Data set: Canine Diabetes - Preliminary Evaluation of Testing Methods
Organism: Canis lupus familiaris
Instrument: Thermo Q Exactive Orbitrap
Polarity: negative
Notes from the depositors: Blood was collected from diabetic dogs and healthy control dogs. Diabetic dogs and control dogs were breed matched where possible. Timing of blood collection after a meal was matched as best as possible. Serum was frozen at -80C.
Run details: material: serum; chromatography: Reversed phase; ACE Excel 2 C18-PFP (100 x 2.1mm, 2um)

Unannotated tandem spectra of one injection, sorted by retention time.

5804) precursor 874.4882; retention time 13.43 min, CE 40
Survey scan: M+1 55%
92.081 | 175; 99.925 | 63; 116.929 | 1000; 191.242 | 48
387.369 | 45; 519.899 | 50

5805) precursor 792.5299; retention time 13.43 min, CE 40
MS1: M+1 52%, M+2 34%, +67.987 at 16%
79.911 | 149; 251.839 | 183; 262.132 | 141; 275.738 | 150
279.233 | 1000; 388.328 | 135; 498.460 | 160; 499.242 | 183
573.061 | 153; 581.613 | 164

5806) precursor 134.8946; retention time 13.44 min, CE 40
99.926 | 83; 134.895 | 1000

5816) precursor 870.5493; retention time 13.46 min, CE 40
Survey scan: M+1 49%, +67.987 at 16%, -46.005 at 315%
66.054 | 168; 69.041 | 157; 112.986 | 1000; 222.837 | 196
275.149 | 170; 374.401 | 171; 800.764 | 208

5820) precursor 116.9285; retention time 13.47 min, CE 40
99.926 | 344; 100.926 | 12; 116.929 | 1000

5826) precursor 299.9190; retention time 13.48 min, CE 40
57.313 | 941; 57.555 | 887; 70.330 | 777; 99.925 | 944
131.609 | 750; 263.750 | 797; 277.199 | 1000; 279.365 | 800

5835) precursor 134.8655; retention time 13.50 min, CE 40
99.926 | 241; 134.866 | 1000

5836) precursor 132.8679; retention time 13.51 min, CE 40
92.081 | 8; 97.931 | 10; 118.022 | 8; 132.868 | 1000

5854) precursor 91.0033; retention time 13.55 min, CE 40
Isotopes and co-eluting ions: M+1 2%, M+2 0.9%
51.722 | 228; 55.460 | 243; 65.014 | 1000; 74.176 | 225
85.507 | 273

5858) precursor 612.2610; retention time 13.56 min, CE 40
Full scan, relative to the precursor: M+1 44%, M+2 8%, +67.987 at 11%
99.926 | 67; 116.929 | 1000

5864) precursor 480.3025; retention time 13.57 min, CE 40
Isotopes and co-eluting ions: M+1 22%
58.899 | 29; 70.990 | 30; 78.959 | 320; 92.081 | 155
137.017 | 31; 145.069 | 29; 186.003 | 30; 255.233 | 1000
256.212 | 31; 293.279 | 34; 408.355 | 32; 421.887 | 32
449.036 | 33

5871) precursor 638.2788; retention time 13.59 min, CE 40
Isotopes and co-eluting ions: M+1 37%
99.926 | 35; 116.929 | 1000; 221.078 | 20; 293.981 | 19
422.233 | 21
